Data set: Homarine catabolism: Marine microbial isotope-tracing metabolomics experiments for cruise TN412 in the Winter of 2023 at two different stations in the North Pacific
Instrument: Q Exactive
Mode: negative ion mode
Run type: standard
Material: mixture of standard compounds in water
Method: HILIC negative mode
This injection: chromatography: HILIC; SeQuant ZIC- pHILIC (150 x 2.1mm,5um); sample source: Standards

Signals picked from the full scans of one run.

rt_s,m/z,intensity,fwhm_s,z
1090,187.062,5.6e4,10,-
1090,191.975,1.5e5,151,-
1090,214.080,1.4e5,72,-
1090,179.941,5.4e4,38,-
1090,326.876,5.4e4,50,-
1091,192.972,1.5e5,500,-
1091,348.383,5.2e4,20,-
1092,101.060,1.7e5,124,-
1093,61.002,1.3e5,4,-
1094,132.056,3.3e5,18,-
1094,122.035,1.4e5,6,-
1094,159.067,1.0e5,19,-
1094,137.035,5.5e4,19,-
1094,116.024,5.0e4,14,-
1095,68.013,3.1e5,25,-
1095,136.051,2.2e5,6,-
1095,145.051,2.1e5,17,-
1095,82.029,2.0e5,20,-
1095,148.051,1.7e5,15,-
1095,81.045,1.7e5,15,-
1095,121.051,1.6e5,10,-
1095,163.062,1.6e5,10,-
1095,123.055,1.5e5,19,-
1095,95.024,1.3e5,16,-
1095,66.009,1.1e5,10,-
1095,166.952,7.3e4,19,-
1095,111.019,6.8e4,29,-
1095,69.008,6.3e4,22,-
1095,149.046,6.2e4,27,-
1095,146.071,6.0e4,22,-
1095,173.046,5.3e4,9,-
1095,173.083,5.0e4,22,-
1096,61.017,2.8e5,7,-
1098,171.067,1.5e5,9,-
1098,157.051,1.1e5,20,-
1098,160.051,5.9e4,13,-
1098,135.055,5.3e4,6,-
1098,119.024,5.2e4,29,-
1099,120.056,2.0e5,9,-
1099,105.045,1.8e5,17,-
1099,118.040,1.7e5,10,-
1099,134.035,1.3e5,17,-
1099,133.051,1.1e5,20,-
1099,147.067,1.0e5,11,-
1099,90.009,8.6e4,6,-
1099,144.056,5.9e4,20,-
1099,89.013,5.5e4,14,-
1099,172.062,4.9e4,14,-
1100,92.024,2.5e5,18,-
1100,131.035,1.5e5,11,-
1100,143.107,1.4e5,218,-
1100,124.051,1.2e5,21,-
1100,162.067,8.3e4,9,-
1100,175.062,7.9e4,29,-
1100,198.078,5.0e4,12,-
1101,135.982,5.1e4,35,-
1101,318.887,4.9e4,38,-
1102,61.002,2.8e5,7,-
1102,61.027,7.4e4,34,-
1102,311.898,6.4e4,27,-
1102,184.937,5.4e4,49,-
1103,61.017,9.9e4,7,-
1103,256.947,6.2e4,36,-
1104,271.901,5.2e4,44,-
1105,264.413,5.8e4,23,-
1105,109.941,5.7e4,45,-
1109,76.990,4.4e5,19,-
1110,135.944,4.9e5,67,-
1111,137.940,2.0e5,61,-
1114,214.080,1.1e5,26,-
1118,76.990,5.0e5,34,-
1118,122.035,1.2e5,5,-
1120,145.097,1.1e5,19,-
1120,171.067,9.4e4,9,-
1120,61.027,6.8e4,15,-
1120,189.078,6.1e4,14,-
1120,172.062,5.4e4,8,-
1120,177.078,5.2e4,8,-
1121,213.074,1.5e5,10,-
1121,61.004,7.2e4,15,-
1125,109.040,5.0e5,14,1
1125,107.035,4.1e5,9,-
1125,145.051,2.0e5,5,-
1125,92.024,1.8e5,10,-
1125,105.045,1.6e5,8,-
1125,120.056,1.5e5,8,-
1125,121.051,1.3e5,5,-
1125,66.009,1.2e5,16,-
1125,123.055,1.1e5,9,-
1125,131.035,1.1e5,8,-
1125,147.067,8.1e4,5,-
1125,121.040,7.0e4,9,-
1125,108.019,5.9e4,22,-
1128,101.023,5.1e5,19,-
1128,138.066,5.4e4,14,-
1128,347.882,5.2e4,18,-
1129,214.080,1.2e5,85,-
1129,107.024,9.2e4,4,-
1129,187.930,5.0e4,7,-
1129,61.017,1.8e5,10,-
